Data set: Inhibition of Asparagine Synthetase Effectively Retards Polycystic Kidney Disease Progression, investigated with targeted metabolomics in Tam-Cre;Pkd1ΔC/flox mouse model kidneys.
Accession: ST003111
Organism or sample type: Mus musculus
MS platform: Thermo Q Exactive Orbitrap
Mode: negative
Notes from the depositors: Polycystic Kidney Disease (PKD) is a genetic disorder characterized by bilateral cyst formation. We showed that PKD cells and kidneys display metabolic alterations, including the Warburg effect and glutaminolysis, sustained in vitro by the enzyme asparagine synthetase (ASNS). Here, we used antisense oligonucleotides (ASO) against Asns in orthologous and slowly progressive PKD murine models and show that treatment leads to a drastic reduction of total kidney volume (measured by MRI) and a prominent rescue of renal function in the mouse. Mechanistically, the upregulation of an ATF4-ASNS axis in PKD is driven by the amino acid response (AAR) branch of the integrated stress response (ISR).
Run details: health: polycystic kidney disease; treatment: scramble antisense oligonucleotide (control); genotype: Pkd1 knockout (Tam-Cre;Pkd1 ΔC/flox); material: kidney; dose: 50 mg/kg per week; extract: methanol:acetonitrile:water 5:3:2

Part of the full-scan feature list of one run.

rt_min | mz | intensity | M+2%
1.83 | 283.119 | 1.1e5 | -
1.83 | 345.155 | 1.1e5 | -
1.83 | 329.124 | 8.9e4 | -
1.83 | 285.134 | 8.8e4 | -
1.83 | 259.119 | 8.4e4 | -
1.83 | 615.339 | 8.3e4 | -
1.83 | 84.046 | 8.2e4 | -
1.83 | 259.203 | 7.8e4 | -
1.83 | 223.100 | 7.8e4 | -
1.83 | 187.098 | 7.7e4 | -
1.83 | 103.040 | 7.5e4 | -
1.83 | 227.041 | 7.1e4 | -
1.83 | 375.166 | 6.4e4 | -
1.83 | 161.064 | 6.3e4 | -
1.83 | 525.665 | 7.4e5 | -
1.83 | 127.001 | 7.4e5 | -
1.83 | 307.195 | 4.3e5 | -
1.83 | 335.060 | 4.0e5 | -
1.83 | 175.080 | 2.6e5 | -
1.83 | 537.665 | 2.4e5 | -
1.83 | 115.040 | 1.9e5 | -
1.83 | 331.140 | 1.6e5 | -
1.83 | 185.082 | 1.4e5 | -
1.83 | 329.161 | 1.2e5 | -
1.83 | 239.069 | 1.2e5 | -
1.83 | 416.980 | 1.1e5 | -
1.83 | 239.084 | 1.1e5 | -
1.83 | 377.076 | 1.0e5 | -
1.83 | 291.164 | 1.0e5 | -
1.83 | 434.991 | 9.4e4 | -
1.83 | 122.025 | 9.0e4 | -
1.83 | 355.029 | 8.5e4 | -
1.83 | 259.137 | 7.5e4 | -
1.83 | 256.846 | 7.4e4 | -
1.83 | 245.103 | 6.5e4 | -
1.83 | 216.106 | 6.3e4 | -
1.84 | 513.665 | 6.4e5 | -
1.84 | 346.169 | 2.2e5 | -
1.84 | 305.179 | 1.2e5 | -
1.84 | 272.187 | 1.2e5 | -
1.84 | 257.176 | 1.0e5 | -
1.84 | 661.276 | 9.2e4 | -
1.84 | 289.130 | 8.8e4 | -
1.84 | 367.032 | 8.6e4 | -
1.84 | 118.933 | 7.1e4 | -
1.84 | 249.153 | 5.4e5 | -
1.84 | 330.134 | 2.0e5 | -
1.84 | 362.970 | 1.7e5 | -
1.84 | 363.060 | 1.4e5 | -
1.84 | 93.001 | 1.2e5 | -
1.84 | 325.148 | 1.2e5 | -
1.84 | 342.000 | 6.3e4 | -
1.85 | 160.936 | 4.6e5 | -
1.85 | 501.665 | 3.2e5 | -
1.85 | 344.153 | 2.3e5 | -
1.85 | 307.065 | 1.0e5 | -
1.85 | 526.672 | 9.5e4 | -
1.85 | 489.238 | 8.3e4 | -
1.85 | 313.148 | 6.7e4 | -
1.85 | 385.223 | 7.1e5 | -
1.85 | 345.050 | 2.9e5 | -
1.85 | 300.044 | 2.7e5 | -
1.85 | 87.009 | 1.9e5 | -
1.85 | 415.234 | 1.9e5 | -
1.85 | 321.211 | 1.9e5 | -
1.85 | 341.000 | 9.5e4 | -
1.85 | 278.051 | 8.3e4 | -
1.85 | 689.235 | 7.9e4 | -
1.85 | 337.008 | 7.3e4 | -
1.85 | 159.066 | 6.3e4 | -
1.86 | 286.083 | 7.1e5 | -
1.86 | 300.102 | 6.4e5 | 11
1.86 | 514.673 | 4.8e5 | -
1.86 | 313.129 | 3.5e5 | -
1.86 | 333.111 | 2.3e5 | -
1.86 | 340.002 | 2.3e5 | -
1.86 | 377.022 | 1.9e5 | -
1.86 | 276.054 | 1.9e5 | -
1.86 | 283.110 | 1.4e5 | -
1.86 | 359.135 | 1.4e5 | -
1.86 | 373.150 | 1.2e5 | -
1.86 | 281.088 | 1.2e5 | -
1.86 | 259.155 | 1.1e5 | -
1.86 | 321.081 | 1.0e5 | -
1.86 | 271.119 | 1.0e5 | -
1.86 | 335.108 | 9.6e4 | -
1.86 | 349.106 | 9.3e4 | -
1.86 | 146.966 | 8.2e4 | -
1.86 | 517.137 | 6.7e4 | -
1.86 | 300.098 | 6.6e5 | 10
1.86 | 112.986 | 5.5e5 | -
1.86 | 267.073 | 2.3e5 | -
1.86 | 257.103 | 1.2e5 | -
1.86 | 273.153 | 1.1e5 | -
1.86 | 87.045 | 8.9e4 | -
1.86 | 222.067 | 7.1e4 | -
1.86 | 369.178 | 6.4e4 | -
1.86 | 251.114 | 6.4e4 | -
1.86 | 267.160 | 6.4e4 | -
1.87 | 301.096 | 5.5e5 | -
1.87 | 553.338 | 3.7e5 | -
1.87 | 301.158 | 3.1e5 | -
1.87 | 317.161 | 1.2e5 | -
1.87 | 352.188 | 9.5e4 | -
1.87 | 271.155 | 9.3e4 | -
1.87 | 366.203 | 6.7e4 | -
1.87 | 443.141 | 7.9e5 | 10
1.87 | 221.067 | 6.9e5 | 7
1.87 | 127.001 | 6.4e5 | -
1.87 | 302.073 | 5.7e5 | 10
1.87 | 412.966 | 2.7e5 | -
1.87 | 327.164 | 1.7e5 | -
1.87 | 368.977 | 1.5e5 | -
1.87 | 330.174 | 1.4e5 | -
1.87 | 230.122 | 1.3e5 | -
1.87 | 333.156 | 1.2e5 | -
1.87 | 287.169 | 1.1e5 | -
1.87 | 326.122 | 9.1e4 | -
1.87 | 321.156 | 8.5e4 | -
1.87 | 205.107 | 7.9e4 | -
1.87 | 359.164 | 7.4e4 | -
1.88 | 121.030 | 3.9e5 | -
1.88 | 305.032 | 2.1e5 | -
1.88 | 485.682 | 1.9e5 | -
1.88 | 237.117 | 1.5e5 | -
1.88 | 335.226 | 9.7e4 | -
1.88 | 134.895 | 4.4e5 | -
1.88 | 473.682 | 1.5e5 | -
1.88 | 159.939 | 1.5e5 | -
1.88 | 155.071 | 1.0e5 | -
1.88 | 573.292 | 6.9e4 | -
1.88 | 437.287 | 6.8e4 | -
1.88 | 395.192 | 6.2e4 | -
1.88 | 293.143 | 5.0e5 | -
1.88 | 146.025 | 2.7e5 | -
1.88 | 211.134 | 1.5e5 | -
1.88 | 261.026 | 8.9e4 | -
1.88 | 515.681 | 7.0e4 | -
1.89 | 160.936 | 4.6e5 | -
1.89 | 263.169 | 2.4e5 | -
1.89 | 265.130 | 1.7e5 | -
1.89 | 153.092 | 1.3e5 | -
1.89 | 99.045 | 9.2e4 | -
1.89 | 392.211 | 8.9e4 | -
1.89 | 297.065 | 8.2e4 | -
1.89 | 353.179 | 8.0e4 | -
1.89 | 304.036 | 7.1e4 | -
1.89 | 319.195 | 6.5e4 | -
1.89 | 315.181 | 4.9e5 | -
1.89 | 185.118 | 3.9e5 | -
1.89 | 201.150 | 2.9e5 | -
1.89 | 482.261 | 2.8e5 | -
1.89 | 241.081 | 2.7e5 | -
1.89 | 295.137 | 1.8e5 | -
1.89 | 201.113 | 1.7e5 | -
1.89 | 446.170 | 1.6e5 | -
1.89 | 341.179 | 1.5e5 | -
1.89 | 310.164 | 1.5e5 | -
1.89 | 343.159 | 9.6e4 | -
1.89 | 373.187 | 9.4e4 | -
1.89 | 419.151 | 9.4e4 | -
1.89 | 515.253 | 8.3e4 | -
1.89 | 161.936 | 8.3e4 | -
1.89 | 305.161 | 8.2e4 | -
1.89 | 366.168 | 7.3e4 | -
1.89 | 193.087 | 6.3e4 | -
1.89 | 449.130 | 6.3e4 | -
1.90 | 436.283 | 3.5e5 | -
1.90 | 253.145 | 2.5e5 | -
1.90 | 182.989 | 2.2e5 | -
1.90 | 255.010 | 2.1e5 | -
1.90 | 135.045 | 1.6e5 | -
1.90 | 342.101 | 1.5e5 | -
1.90 | 240.994 | 1.2e5 | -
1.90 | 636.261 | 1.2e5 | -
1.90 | 513.329 | 1.0e5 | -
1.90 | 403.234 | 1.0e5 | -
1.90 | 580.326 | 9.9e4 | -
1.90 | 173.046 | 8.4e4 | -
1.90 | 417.213 | 7.9e4 | -
1.90 | 251.132 | 7.0e4 | -
1.90 | 504.309 | 6.9e4 | -
1.90 | 71.014 | 6.9e4 | -
1.90 | 329.233 | 2.6e5 | -
1.90 | 283.137 | 2.1e5 | -
1.90 | 304.213 | 1.4e5 | -
1.90 | 315.145 | 1.3e5 | -
1.90 | 290.197 | 9.1e4 | -
1.90 | 315.175 | 8.9e4 | -
1.90 | 311.132 | 7.9e4 | -
1.90 | 286.202 | 7.5e4 | -
1.90 | 474.690 | 7.4e4 | -
1.90 | 646.334 | 7.3e4 | -
1.90 | 341.160 | 6.9e4 | -
1.90 | 249.023 | 6.4e4 | -
1.91 | 246.153 | 5.8e5 | -
1.91 | 165.041 | 2.9e5 | -
1.91 | 354.175 | 1.7e5 | -
1.91 | 256.192 | 1.4e5 | -
1.91 | 208.105 | 1.2e5 | -
